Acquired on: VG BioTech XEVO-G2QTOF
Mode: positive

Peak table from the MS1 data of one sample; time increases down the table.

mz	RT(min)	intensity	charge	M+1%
482.405	11.00	4.6e2	-	-
281.249	11.00	1.4e3	1	26
693.190	11.00	5.0e2	-	-
128.107	11.00	4.9e2	-	-
284.269	11.01	8.3e2	-	-
333.302	11.01	4.8e2	-	-
636.262	11.01	9.8e2	-	-
794.275	11.01	7.3e2	-	-
638.259	11.01	5.6e2	-	-
693.175	11.02	7.9e2	-	-
171.151	11.02	7.2e2	-	-
731.141	11.02	7.1e2	1	42
752.223	11.02	5.0e2	-	-
111.020	11.02	7.6e2	-	-
710.201	11.02	6.4e2	1	46
795.247	11.02	4.7e2	-	-
636.259	11.02	9.9e2	-	-
694.189	11.02	4.3e2	-	-
693.186	11.03	8.9e2	-	-
281.241	11.03	6.5e2	-	-
171.149	11.03	7.1e2	-	-
710.207	11.03	5.0e2	-	-
149.024	11.03	7.3e2	-	-
255.233	11.03	4.9e2	-	-
281.249	11.04	1.3e3	-	-
356.352	11.04	5.9e2	-	-
339.346	11.05	1.4e3	-	-
610.265	11.06	4.2e2	-	-
653.301	11.06	4.1e2	-	-
356.357	11.06	4.3e2	-	-
608.268	11.06	4.3e2	-	-
225.165	11.06	5.5e2	-	-
794.250	11.07	6.0e2	-	-
146.979	11.07	6.7e2	-	-
339.340	11.07	6.1e2	-	-
625.268	11.07	1.1e3	1	30
281.248	11.08	1.2e3	-	-
226.182	11.08	5.8e2	-	-
625.263	11.08	7.9e2	-	-
354.409	11.08	4.2e2	1	30
793.252	11.09	7.3e2	-	-
623.265	11.09	1.2e3	-	-
225.164	11.09	6.6e2	-	-
624.290	11.09	7.1e2	-	-
282.281	11.09	4.2e2	-	-
171.150	11.10	8.2e2	-	-
283.264	11.10	7.7e2	-	-
226.178	11.10	4.9e2	-	-
235.182	11.10	4.4e2	-	-
1240.518	11.11	5.6e2	-	-
793.249	11.11	6.7e2	-	-
653.303	11.12	1.1e3	-	-
624.291	11.12	5.2e2	-	-
267.261	11.12	4.8e2	-	-
624.268	11.12	4.3e2	1	64
651.283	11.12	1.0e3	-	-
338.345	11.12	6.6e2	-	-
610.285	11.12	6.2e2	-	-
654.285	11.12	4.5e2	-	-
1240.535	11.12	4.3e2	-	-
226.181	11.13	5.4e2	-	-
265.252	11.13	4.8e2	-	-
610.266	11.13	6.6e2	-	-
245.115	11.13	4.8e2	-	-
254.152	11.13	4.4e2	-	-
171.148	11.14	8.8e2	-	-
654.304	11.14	5.8e2	-	-
283.277	11.14	1.2e3	-	-
651.272	11.14	4.9e2	-	-
610.286	11.14	6.4e2	-	-
354.337	11.14	4.7e2	-	-
226.178	11.15	5.0e2	-	-
282.227	11.15	5.6e2	-	-
283.259	11.15	4.5e2	-	-
240.157	11.16	6.7e2	-	-
609.285	11.16	5.6e2	-	-
254.157	11.16	4.9e2	-	-
226.184	11.17	4.5e2	-	-
240.160	11.17	8.4e2	-	-
623.299	11.17	4.6e2	-	-
624.293	11.17	4.4e2	-	-
146.980	11.18	7.9e2	-	-
631.231	11.18	5.3e2	-	-
591.267	11.18	5.3e2	-	-
207.158	11.18	4.9e2	-	-
283.266	11.18	4.2e2	-	-
591.256	11.19	6.4e2	-	-
207.162	11.19	4.9e2	-	-
226.181	11.20	7.9e2	-	-
621.281	11.20	7.3e2	-	-
226.177	11.20	6.4e2	-	-
621.259	11.20	5.9e2	-	-
226.187	11.21	4.7e2	-	-
621.276	11.21	8.3e2	-	-
171.149	11.21	7.2e2	-	-
254.150	11.22	4.5e2	-	-
592.265	11.22	1.1e3	-	-
225.168	11.23	9.1e2	-	-
130.158	11.23	6.4e2	-	-
270.280	11.23	5.1e2	-	-
599.412	11.23	5.5e2	1	38
621.270	11.23	6.6e2	-	-
104.107	11.24	9.7e2	-	-
112.087	11.24	4.2e2	-	-
599.419	11.24	4.6e2	-	-
354.412	11.25	4.3e2	-	-
251.188	11.26	4.3e2	-	-
245.115	11.26	6.0e2	-	-
153.135	11.27	5.3e2	-	-
271.281	11.27	4.9e2	-	-
593.290	11.28	4.2e2	-	-
339.343	11.29	5.6e2	-	-
245.120	11.29	4.7e2	-	-
339.347	11.29	8.4e2	-	-
207.159	11.29	4.7e2	-	-
384.347	11.30	1.2e3	-	-
225.168	11.30	9.4e2	-	-
226.182	11.30	4.7e2	-	-
240.158	11.31	5.5e2	-	-
245.115	11.31	6.6e2	-	-
422.303	11.31	1.2e3	-	-
240.162	11.32	6.7e2	1	12
624.306	11.32	4.9e2	1	42
599.418	11.32	4.3e2	-	-
226.185	11.32	4.1e2	-	-
622.276	11.33	4.6e2	-	-
158.117	11.33	4.2e2	-	-
422.300	11.33	9.0e2	-	-
624.282	11.33	8.0e2	1	18
225.163	11.34	6.5e2	-	-
339.348	11.34	4.2e2	-	-
661.238	11.35	5.2e2	-	-
226.184	11.35	4.3e2	-	-
245.119	11.36	5.6e2	-	-
226.179	11.36	5.7e2	-	-
254.154	11.36	4.6e2	-	-
240.153	11.37	4.7e2	-	-
184.133	11.37	4.3e2	-	-
225.168	11.37	8.5e2	-	-
240.162	11.37	7.1e2	-	-
128.107	11.38	1.2e3	1	10
171.149	11.38	4.9e2	-	-
655.288	11.39	4.4e2	-	-
289.142	11.39	5.2e2	-	-
1251.550	11.39	5.1e2	-	-
1214.600	11.40	9.1e2	-	-
639.285	11.40	1.4e3	1	44
651.276	11.41	8.7e2	1	59
622.287	11.41	8.6e2	-	-
623.294	11.41	8.1e2	-	-
225.165	11.41	4.7e2	-	-
1214.632	11.41	4.8e2	-	-
647.252	11.42	1.2e3	-	-
1253.526	11.42	4.3e2	-	-
1215.568	11.42	7.6e2	-	-
671.268	11.42	4.3e2	-	-
354.411	11.42	5.3e2	-	-
171.148	11.45	5.3e2	-	-
638.318	11.45	5.2e2	-	-
240.159	11.45	4.4e2	-	-
637.303	11.45	1.3e3	1	36
245.119	11.45	7.2e2	-	-
606.274	11.46	1.2e3	-	-
240.165	11.46	4.5e2	-	-
675.258	11.46	7.6e2	-	-
102.124	11.46	4.8e2	-	-
130.159	11.46	5.4e2	-	-
158.118	11.47	5.1e2	-	-
349.179	11.47	4.5e2	-	-
646.260	11.47	4.7e2	-	-
310.310	11.47	1.3e3	-	-
153.138	11.48	4.9e2	-	-
281.295	11.49	1.1e3	-	-
225.169	11.49	4.6e2	-	-
645.265	11.49	6.2e2	-	-
310.316	11.50	1.0e3	-	-
430.246	11.50	1.2e3	-	-
430.240	11.50	1.2e3	-	-
279.162	11.50	6.9e2	-	-
354.401	11.50	4.2e2	-	-
281.288	11.50	6.9e2	-	-
941.599	11.51	8.3e2	-	-
279.157	11.51	6.9e2	-	-
171.149	11.51	5.2e2	-	-
897.586	11.51	1.4e3	-	-
336.326	11.51	6.6e2	-	-
167.033	11.51	7.4e2	-	-
512.298	11.51	4.7e2	-	-
124.087	11.51	4.6e2	-	-
245.115	11.51	8.6e2	1	24
225.168	11.51	5.6e2	-	-
153.138	11.51	4.8e2	-	-
289.141	11.51	5.7e2	-	-
854.567	11.51	5.4e2	-	-
431.239	11.51	4.5e2	1	32
898.628	11.52	5.3e2	-	-
430.228	11.52	4.4e2	-	-
942.619	11.52	7.2e2	-	-
392.285	11.53	9.7e2	-	-
430.244	11.53	8.2e2	-	-
